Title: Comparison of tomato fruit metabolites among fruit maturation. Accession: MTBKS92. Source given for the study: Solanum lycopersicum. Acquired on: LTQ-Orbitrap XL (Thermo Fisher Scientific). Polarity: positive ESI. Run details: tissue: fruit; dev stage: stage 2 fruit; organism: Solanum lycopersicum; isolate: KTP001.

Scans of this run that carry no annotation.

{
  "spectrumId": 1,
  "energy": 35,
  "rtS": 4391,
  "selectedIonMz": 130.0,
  "moz": [83.8,109.7,111.9,121.4,129.8],
  "RelativeIntensity": [20.1,1.6,0.9,2.2,100.0]
}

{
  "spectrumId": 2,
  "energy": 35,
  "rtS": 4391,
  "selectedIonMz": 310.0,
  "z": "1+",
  "moz": [203.9,243.9,245.2,245.9,247.1,267.8,281.8,309.9],
  "RelativeIntensity": [6.1,9.9,3.4,25.4,3.1,30.4,68.7,100.0]
}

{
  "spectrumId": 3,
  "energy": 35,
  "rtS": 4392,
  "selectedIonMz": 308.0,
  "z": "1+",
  "moz": [202.0,209.0,243.9,244.9,265.9,279.9,290.1,307.9],
  "RelativeIntensity": [10.9,3.9,41.7,5.0,32.3,74.9,6.8,100.0]
}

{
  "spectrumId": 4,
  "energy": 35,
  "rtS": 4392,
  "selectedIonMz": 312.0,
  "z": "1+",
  "moz": [113.9,203.9,205.8,210.0,211.2,245.9,247.1,248.0,269.8,270.9,276.2,283.8,294.0,311.9],
  "RelativeIntensity": [3.0,9.5,3.9,2.6,3.5,20.0,5.1,8.6,26.0,2.7,2.6,58.6,10.0,100.0]
}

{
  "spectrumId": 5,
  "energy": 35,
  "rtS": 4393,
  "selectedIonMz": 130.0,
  "moz": [83.8,109.8,111.9,121.4,129.9],
  "RelativeIntensity": [21.3,1.8,0.9,1.8,100.0]
}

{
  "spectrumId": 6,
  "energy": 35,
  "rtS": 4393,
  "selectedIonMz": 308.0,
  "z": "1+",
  "moz": [201.9,244.0,245.0,265.9,279.9,290.1,307.9],
  "RelativeIntensity": [9.1,33.3,4.0,29.6,61.4,4.7,100.0]
}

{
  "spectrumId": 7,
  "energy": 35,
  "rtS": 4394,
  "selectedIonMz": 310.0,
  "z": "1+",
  "moz": [203.8,244.0,245.2,245.9,267.8,281.8,292.1,309.9],
  "RelativeIntensity": [6.8,12.1,3.7,25.0,31.0,70.2,3.2,100.0]
}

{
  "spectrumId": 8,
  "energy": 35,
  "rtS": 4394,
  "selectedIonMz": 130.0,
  "moz": [83.8,109.8,112.0,121.4,129.8],
  "RelativeIntensity": [20.0,1.5,0.8,1.9,100.0]
}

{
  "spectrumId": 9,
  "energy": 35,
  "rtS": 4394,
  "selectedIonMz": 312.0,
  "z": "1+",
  "moz": [113.9,203.9,205.9,246.0,247.0,248.0,269.8,271.0,283.9,293.9,295.0,311.9],
  "RelativeIntensity": [2.6,5.5,2.8,20.3,3.3,13.0,21.9,2.9,59.5,9.7,3.0,100.0]
}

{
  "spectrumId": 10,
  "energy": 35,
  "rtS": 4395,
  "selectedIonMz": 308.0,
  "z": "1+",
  "moz": [201.9,207.9,244.0,244.9,265.8,279.9,290.1,307.9],
  "RelativeIntensity": [9.9,2.9,37.4,4.4,33.5,71.4,3.4,100.0]
}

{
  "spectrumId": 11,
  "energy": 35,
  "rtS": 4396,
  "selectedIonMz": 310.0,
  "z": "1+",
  "moz": [201.8,203.9,244.0,246.0,247.0,267.9,281.9,291.9,309.9],
  "RelativeIntensity": [4.5,6.3,11.0,23.5,3.1,30.4,75.2,3.2,100.0]
}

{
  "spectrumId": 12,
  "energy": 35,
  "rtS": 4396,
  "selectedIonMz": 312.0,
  "moz": [203.7,205.9,209.9,245.9,246.9,248.0,269.9,283.9,293.9,295.1,311.9],
  "RelativeIntensity": [7.6,4.0,3.0,29.1,6.1,14.1,36.6,73.8,16.4,5.8,100.0]
}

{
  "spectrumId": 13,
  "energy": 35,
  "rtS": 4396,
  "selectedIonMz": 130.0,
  "moz": [83.8,110.0,121.4,129.8],
  "RelativeIntensity": [20.6,1.7,1.4,100.0]
}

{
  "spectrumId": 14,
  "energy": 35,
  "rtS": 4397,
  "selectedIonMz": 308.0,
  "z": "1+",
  "moz": [201.9,208.0,208.9,243.9,245.0,265.8,279.9,290.1,307.9],
  "RelativeIntensity": [8.9,3.3,3.0,32.3,4.9,28.8,70.4,4.7,100.0]
}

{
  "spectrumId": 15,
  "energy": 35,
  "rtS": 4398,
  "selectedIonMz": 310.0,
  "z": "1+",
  "moz": [202.0,203.8,243.9,245.9,247.0,267.8,281.9,309.9],
  "RelativeIntensity": [2.8,7.5,10.7,21.9,2.8,29.5,67.9,100.0]
}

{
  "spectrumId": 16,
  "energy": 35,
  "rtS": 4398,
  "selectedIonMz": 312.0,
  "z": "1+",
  "moz": [203.9,209.1,246.0,247.8,249.0,269.8,283.9,294.0,295.0,311.9],
  "RelativeIntensity": [10.8,4.7,30.6,10.2,3.3,32.7,81.7,12.0,4.1,100.0]
}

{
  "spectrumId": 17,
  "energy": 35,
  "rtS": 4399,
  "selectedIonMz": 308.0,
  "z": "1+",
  "moz": [201.9,208.0,209.0,243.9,244.9,265.8,279.9,290.1,307.9],
  "RelativeIntensity": [11.0,2.7,3.4,37.4,5.1,31.2,68.2,4.5,100.0]
}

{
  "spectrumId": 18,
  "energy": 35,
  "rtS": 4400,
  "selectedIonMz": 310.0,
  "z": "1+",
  "moz": [203.8,244.0,245.9,246.9,267.9,281.9,292.1,309.9],
  "RelativeIntensity": [6.3,12.6,24.9,3.3,30.7,66.4,2.9,100.0]
}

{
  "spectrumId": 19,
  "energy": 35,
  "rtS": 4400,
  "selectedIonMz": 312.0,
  "moz": [203.9,245.9,247.9,269.8,283.9,294.0,295.0,312.0],
  "RelativeIntensity": [3.7,24.7,13.4,27.6,72.3,10.1,4.3,100.0]
}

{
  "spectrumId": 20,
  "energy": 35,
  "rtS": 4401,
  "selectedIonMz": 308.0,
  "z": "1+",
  "moz": [201.8,207.9,209.1,243.9,244.9,265.8,279.9,290.0,307.9],
  "RelativeIntensity": [10.6,3.9,4.1,42.2,4.7,32.0,72.1,5.8,100.0]
}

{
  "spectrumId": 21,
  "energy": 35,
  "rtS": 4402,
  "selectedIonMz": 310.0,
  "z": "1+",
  "moz": [203.9,243.9,245.2,245.9,247.0,267.8,281.9,292.1,309.8],
  "RelativeIntensity": [6.8,11.9,4.3,21.1,3.6,30.5,67.5,3.4,100.0]
}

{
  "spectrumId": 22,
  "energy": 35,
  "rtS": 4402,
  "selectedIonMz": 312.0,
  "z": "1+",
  "moz": [203.9,205.9,245.9,248.0,269.9,270.9,283.9,294.1,312.0],
  "RelativeIntensity": [6.8,3.6,23.2,11.2,26.5,3.0,69.1,10.0,100.0]
}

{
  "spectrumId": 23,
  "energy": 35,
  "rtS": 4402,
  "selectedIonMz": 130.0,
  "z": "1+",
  "moz": [83.8,109.8,121.4,129.8],
  "RelativeIntensity": [21.6,2.0,1.6,100.0]
}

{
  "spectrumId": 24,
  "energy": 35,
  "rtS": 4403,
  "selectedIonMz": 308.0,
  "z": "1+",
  "moz": [201.9,208.0,208.9,244.0,245.0,265.8,279.8,290.1,307.9],
  "RelativeIntensity": [10.1,3.1,2.8,34.9,4.5,26.6,66.0,5.1,100.0]
}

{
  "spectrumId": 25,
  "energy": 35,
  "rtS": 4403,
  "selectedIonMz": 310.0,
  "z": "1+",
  "moz": [201.9,203.8,243.9,245.8,247.0,267.8,281.8,309.9],
  "RelativeIntensity": [2.9,6.9,12.7,27.4,2.7,33.3,66.2,100.0]
}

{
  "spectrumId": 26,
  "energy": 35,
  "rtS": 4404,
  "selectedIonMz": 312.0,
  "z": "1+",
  "moz": [114.0,203.8,206.0,245.9,247.0,247.9,269.8,270.9,283.8,294.0,295.1,312.0],
  "RelativeIntensity": [3.6,6.2,3.3,26.7,5.1,11.6,31.9,3.7,77.6,11.7,3.1,100.0]
}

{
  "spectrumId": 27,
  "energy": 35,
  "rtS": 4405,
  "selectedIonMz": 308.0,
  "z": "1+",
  "moz": [201.9,207.9,208.9,243.9,245.0,265.8,279.9,290.0,308.0],
  "RelativeIntensity": [9.7,3.1,3.2,35.5,5.3,28.4,67.3,4.1,100.0]
}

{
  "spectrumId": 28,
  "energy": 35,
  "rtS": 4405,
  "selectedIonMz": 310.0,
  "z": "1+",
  "moz": [201.9,203.8,243.9,246.0,267.9,282.0,291.9,309.9],
  "RelativeIntensity": [4.1,8.3,13.0,25.3,34.4,71.9,3.2,100.0]
}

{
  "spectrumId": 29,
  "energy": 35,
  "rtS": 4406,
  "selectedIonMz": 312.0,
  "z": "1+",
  "moz": [203.9,246.0,247.9,269.8,283.9,294.0,295.0,312.0],
  "RelativeIntensity": [7.2,21.5,9.6,23.4,71.2,8.2,4.9,100.0]
}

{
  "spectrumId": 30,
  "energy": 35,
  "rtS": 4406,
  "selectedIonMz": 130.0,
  "moz": [83.8,109.9,111.9,121.5,129.8],
  "RelativeIntensity": [20.3,1.8,1.0,2.6,100.0]
}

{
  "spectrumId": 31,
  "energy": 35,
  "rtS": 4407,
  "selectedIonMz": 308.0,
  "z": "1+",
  "moz": [201.8,208.0,209.0,243.9,244.9,265.8,279.8,290.0,307.9],
  "RelativeIntensity": [9.1,3.3,3.3,36.6,5.0,32.7,65.8,4.5,100.0]
}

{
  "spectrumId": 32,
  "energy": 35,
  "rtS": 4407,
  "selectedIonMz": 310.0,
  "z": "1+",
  "moz": [201.9,203.9,243.9,245.9,267.8,281.9,309.9],
  "RelativeIntensity": [3.3,5.8,11.9,26.7,37.5,75.7,100.0]
}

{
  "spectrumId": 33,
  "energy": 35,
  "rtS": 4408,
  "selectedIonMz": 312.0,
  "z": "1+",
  "moz": [113.9,204.0,205.6,245.9,247.2,248.1,254.0,269.9,283.9,284.8,294.1,312.1],
  "RelativeIntensity": [3.1,5.5,2.5,18.9,4.6,11.7,2.5,23.2,56.6,2.4,9.8,100.0]
}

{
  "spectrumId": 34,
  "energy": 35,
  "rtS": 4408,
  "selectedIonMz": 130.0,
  "moz": [83.9,109.9,111.9,121.4,129.8],
  "RelativeIntensity": [20.6,1.8,0.9,1.4,100.0]
}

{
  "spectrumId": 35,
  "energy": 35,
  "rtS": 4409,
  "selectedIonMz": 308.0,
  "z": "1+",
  "moz": [202.0,208.9,243.9,245.0,265.9,279.9,290.0,307.9],
  "RelativeIntensity": [10.9,3.2,36.3,4.6,34.5,65.4,6.2,100.0]
}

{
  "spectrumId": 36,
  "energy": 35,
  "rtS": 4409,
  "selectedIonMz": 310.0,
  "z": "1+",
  "moz": [201.9,203.8,243.9,245.9,247.0,267.8,281.9,309.9],
  "RelativeIntensity": [2.9,6.6,12.1,22.0,3.2,32.8,65.9,100.0]
}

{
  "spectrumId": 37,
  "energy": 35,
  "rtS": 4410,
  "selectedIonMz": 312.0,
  "moz": [203.9,205.9,246.0,247.0,247.9,269.9,271.0,283.8,294.1,312.0],
  "RelativeIntensity": [5.9,3.1,16.4,2.9,11.5,18.6,2.2,51.1,9.4,100.0]
}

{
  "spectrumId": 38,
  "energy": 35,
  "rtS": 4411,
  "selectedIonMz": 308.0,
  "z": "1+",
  "moz": [201.8,209.0,243.9,245.0,265.8,279.9,290.0,307.9],
  "RelativeIntensity": [13.8,3.0,41.4,5.3,26.5,73.4,6.1,100.0]
}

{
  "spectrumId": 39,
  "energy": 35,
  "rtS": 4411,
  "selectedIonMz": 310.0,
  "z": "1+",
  "moz": [201.8,203.8,243.9,245.9,267.8,281.9,292.1,309.9],
  "RelativeIntensity": [3.1,6.6,12.8,24.7,30.8,69.7,3.9,100.0]
}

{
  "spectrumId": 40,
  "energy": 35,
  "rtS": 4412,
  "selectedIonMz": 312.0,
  "moz": [113.8,203.8,206.0,246.0,247.1,248.0,269.8,284.0,294.0,295.1,312.1],
  "RelativeIntensity": [2.6,4.7,2.7,15.5,3.1,10.5,24.1,54.5,9.9,3.5,100.0]
}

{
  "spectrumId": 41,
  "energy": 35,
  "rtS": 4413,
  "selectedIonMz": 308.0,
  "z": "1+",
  "moz": [201.9,209.0,243.9,245.0,265.9,279.9,290.0,307.9],
  "RelativeIntensity": [8.6,2.8,38.8,4.7,28.9,67.9,5.8,100.0]
}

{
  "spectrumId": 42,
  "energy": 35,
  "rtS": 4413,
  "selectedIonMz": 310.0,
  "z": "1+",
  "moz": [202.0,203.8,244.0,246.0,267.9,281.9,292.0,309.9],
  "RelativeIntensity": [3.0,6.0,13.6,21.4,35.6,74.4,3.6,100.0]
}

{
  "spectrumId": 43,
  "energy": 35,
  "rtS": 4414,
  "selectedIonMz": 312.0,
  "moz": [203.8,245.9,247.0,247.9,252.2,269.8,283.8,294.0,312.1],
  "RelativeIntensity": [4.1,15.6,3.6,7.7,2.3,22.4,51.1,7.0,100.0]
}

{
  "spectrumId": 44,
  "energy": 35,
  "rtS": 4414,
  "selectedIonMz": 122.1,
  "moz": [121.9],
  "RelativeIntensity": [100.0]
}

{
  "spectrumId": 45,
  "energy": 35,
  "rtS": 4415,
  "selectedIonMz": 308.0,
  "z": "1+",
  "moz": [201.8,208.0,243.9,244.9,265.8,279.9,290.0,307.9],
  "RelativeIntensity": [9.0,2.9,38.6,4.3,28.5,70.0,5.3,100.0]
}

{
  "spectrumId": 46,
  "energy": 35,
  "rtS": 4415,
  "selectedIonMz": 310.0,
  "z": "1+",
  "moz": [202.0,203.9,243.9,245.2,245.9,267.8,281.9,292.0,309.9],
  "RelativeIntensity": [3.0,5.8,11.8,3.2,22.1,29.1,67.3,3.8,100.0]
}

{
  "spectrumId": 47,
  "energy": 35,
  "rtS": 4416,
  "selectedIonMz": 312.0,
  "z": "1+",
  "moz": [203.9,205.9,210.0,245.9,247.1,248.0,270.0,283.8,294.0,294.9,312.0],
  "RelativeIntensity": [5.0,3.9,2.3,15.5,3.1,8.7,19.0,50.6,8.7,2.2,100.0]
}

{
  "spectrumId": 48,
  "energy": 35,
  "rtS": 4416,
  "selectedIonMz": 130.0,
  "moz": [83.8,109.7,111.9,121.3,129.8],
  "RelativeIntensity": [20.6,2.6,0.9,2.0,100.0]
}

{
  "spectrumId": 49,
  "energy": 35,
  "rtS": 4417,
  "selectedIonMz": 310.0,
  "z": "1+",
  "moz": [201.9,203.9,244.0,245.9,267.8,281.9,292.0,309.9],
  "RelativeIntensity": [4.2,6.5,12.0,24.6,31.2,76.2,3.3,100.0]
}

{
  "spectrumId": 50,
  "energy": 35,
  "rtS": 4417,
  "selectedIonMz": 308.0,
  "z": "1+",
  "moz": [201.9,208.0,209.0,243.9,244.9,265.8,279.9,289.9,307.9],
  "RelativeIntensity": [9.4,3.5,2.9,33.2,4.8,29.3,65.1,5.3,100.0]
}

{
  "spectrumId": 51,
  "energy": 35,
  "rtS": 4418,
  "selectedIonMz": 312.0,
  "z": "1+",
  "moz": [113.8,203.8,205.8,245.9,247.1,248.0,269.8,271.0,276.1,283.9,294.1,295.1,312.0],
  "RelativeIntensity": [2.3,4.5,2.9,16.9,2.6,9.6,20.5,1.9,3.0,43.9,8.4,2.7,100.0]
}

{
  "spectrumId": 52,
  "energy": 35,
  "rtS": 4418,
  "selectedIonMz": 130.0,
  "moz": [83.8,109.9,111.9,121.3,129.8],
  "RelativeIntensity": [19.5,2.6,0.8,2.1,100.0]
}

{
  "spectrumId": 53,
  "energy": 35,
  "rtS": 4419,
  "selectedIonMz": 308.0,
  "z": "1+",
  "moz": [201.9,209.0,243.9,244.9,265.8,279.8,290.0,307.9],
  "RelativeIntensity": [9.5,2.9,35.3,5.5,30.1,65.8,4.8,100.0]
}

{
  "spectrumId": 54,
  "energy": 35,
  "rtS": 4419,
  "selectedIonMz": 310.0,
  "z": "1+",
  "moz": [202.0,203.8,243.9,245.3,245.9,247.1,267.8,281.9,309.9],
  "RelativeIntensity": [3.6,6.9,12.4,3.4,24.3,3.1,32.1,76.5,100.0]
}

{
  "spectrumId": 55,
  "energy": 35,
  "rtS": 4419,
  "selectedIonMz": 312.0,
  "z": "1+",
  "moz": [114.0,203.8,205.9,245.9,247.1,248.0,266.3,269.8,270.7,283.9,294.1,295.0,312.0],
  "RelativeIntensity": [2.7,6.0,3.0,21.4,4.1,8.8,2.1,23.6,2.1,45.5,9.4,3.7,100.0]
}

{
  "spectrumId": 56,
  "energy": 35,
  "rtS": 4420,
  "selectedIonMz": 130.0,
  "moz": [83.8,109.8,111.9,121.4,129.8],
  "RelativeIntensity": [21.0,2.4,1.1,1.8,100.0]
}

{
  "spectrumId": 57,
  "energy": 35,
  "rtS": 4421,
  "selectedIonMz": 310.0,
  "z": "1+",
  "moz": [201.9,203.9,244.0,246.0,267.9,281.9,291.9,309.9],
  "RelativeIntensity": [3.4,7.2,12.2,27.7,31.2,76.5,3.9,100.0]
}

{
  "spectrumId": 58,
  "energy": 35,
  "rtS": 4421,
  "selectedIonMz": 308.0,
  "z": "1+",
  "moz": [201.9,208.1,209.1,243.9,245.0,265.9,279.9,290.1,307.9],
  "RelativeIntensity": [10.2,4.0,3.7,40.1,5.4,32.7,76.6,7.9,100.0]
}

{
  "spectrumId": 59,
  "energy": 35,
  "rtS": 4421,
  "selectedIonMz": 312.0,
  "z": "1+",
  "moz": [203.9,205.8,211.0,245.9,246.8,247.9,269.8,276.0,283.9,294.0,295.0,312.0],
  "RelativeIntensity": [4.9,4.5,2.7,20.9,2.4,9.1,22.9,3.1,54.9,9.1,2.8,100.0]
}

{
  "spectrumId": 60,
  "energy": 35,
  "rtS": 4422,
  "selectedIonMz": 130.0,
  "moz": [83.9,109.8,111.9,121.4,129.9],
  "RelativeIntensity": [20.3,2.1,0.9,2.1,100.0]
}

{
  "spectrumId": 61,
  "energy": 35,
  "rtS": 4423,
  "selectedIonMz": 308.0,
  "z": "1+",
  "moz": [201.8,243.9,245.0,265.8,279.9,280.9,290.0,307.9],
  "RelativeIntensity": [9.3,38.5,5.1,28.5,63.8,2.6,5.0,100.0]
}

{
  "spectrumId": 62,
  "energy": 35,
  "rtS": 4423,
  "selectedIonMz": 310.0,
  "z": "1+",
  "moz": [203.9,243.9,245.9,246.9,267.8,281.9,309.9],
  "RelativeIntensity": [6.0,13.6,25.1,3.2,29.2,66.8,100.0]
}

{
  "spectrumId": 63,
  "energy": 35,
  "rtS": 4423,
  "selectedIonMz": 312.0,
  "moz": [156.0,203.9,205.9,208.9,210.0,246.0,247.1,248.0,269.8,270.9,276.2,283.9,294.1,295.0,312.0],
  "RelativeIntensity": [2.3,5.6,2.8,2.2,2.8,20.3,4.0,8.5,25.1,2.5,2.5,54.7,11.4,2.7,100.0]
}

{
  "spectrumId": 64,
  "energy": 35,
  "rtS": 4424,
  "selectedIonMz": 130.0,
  "moz": [83.8,109.8,111.9,121.4,129.8],
  "RelativeIntensity": [20.5,2.3,1.0,2.0,100.0]
}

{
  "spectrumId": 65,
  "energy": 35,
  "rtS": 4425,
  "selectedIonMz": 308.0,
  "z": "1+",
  "moz": [201.9,244.0,245.0,265.8,279.9,290.1,307.9],
  "RelativeIntensity": [10.1,38.4,4.3,27.4,72.1,4.9,100.0]
}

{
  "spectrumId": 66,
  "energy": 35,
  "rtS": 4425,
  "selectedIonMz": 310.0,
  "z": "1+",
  "moz": [201.9,203.9,244.0,246.0,267.9,281.9,291.9,309.9],
  "RelativeIntensity": [4.1,5.6,11.8,25.4,32.0,67.0,3.2,100.0]
}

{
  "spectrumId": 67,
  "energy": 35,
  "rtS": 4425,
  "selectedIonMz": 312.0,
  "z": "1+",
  "moz": [203.9,205.8,209.5,245.9,248.0,269.9,276.2,283.9,294.0,295.0,312.0],
  "RelativeIntensity": [3.6,3.6,4.3,16.7,12.8,29.1,3.0,62.8,10.5,3.9,100.0]
}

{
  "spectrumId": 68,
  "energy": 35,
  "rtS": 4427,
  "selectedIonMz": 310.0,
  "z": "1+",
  "moz": [201.8,203.9,243.9,245.9,247.0,267.9,281.9,309.8],
  "RelativeIntensity": [3.1,6.0,12.5,25.7,3.3,28.5,67.5,100.0]
}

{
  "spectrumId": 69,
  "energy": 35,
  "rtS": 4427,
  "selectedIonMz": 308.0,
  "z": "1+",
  "moz": [202.0,208.0,243.9,244.9,265.8,279.9,290.0,307.9],
  "RelativeIntensity": [9.6,3.1,37.5,4.7,30.0,69.1,4.8,100.0]
}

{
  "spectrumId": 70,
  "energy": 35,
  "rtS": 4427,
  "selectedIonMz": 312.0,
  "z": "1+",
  "moz": [203.9,205.8,246.0,247.9,269.8,270.9,283.9,293.9,294.8,312.0],
  "RelativeIntensity": [4.2,3.6,20.9,11.5,28.3,2.8,63.5,10.9,3.5,100.0]
}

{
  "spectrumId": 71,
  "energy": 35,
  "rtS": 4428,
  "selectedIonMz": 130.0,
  "moz": [83.8,109.8,111.9,121.3,129.8],
  "RelativeIntensity": [20.5,3.0,1.1,2.2,100.0]
}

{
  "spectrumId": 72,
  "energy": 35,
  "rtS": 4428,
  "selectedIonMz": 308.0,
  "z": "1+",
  "moz": [201.9,209.0,244.0,244.9,265.9,279.9,290.1,307.9],
  "RelativeIntensity": [10.7,2.8,35.2,6.1,28.2,68.1,4.6,100.0]
}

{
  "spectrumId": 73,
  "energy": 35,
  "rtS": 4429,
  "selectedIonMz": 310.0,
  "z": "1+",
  "moz": [202.0,203.8,243.9,245.3,245.9,247.0,267.8,281.9,309.9],
  "RelativeIntensity": [3.0,6.5,12.8,2.9,23.0,3.1,31.9,68.3,100.0]
}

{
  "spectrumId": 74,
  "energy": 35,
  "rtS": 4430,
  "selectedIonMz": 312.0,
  "moz": [203.8,205.8,245.9,247.0,247.9,269.9,283.9,293.9,312.0],
  "RelativeIntensity": [6.5,3.6,25.1,3.8,12.9,33.3,77.6,10.3,100.0]
}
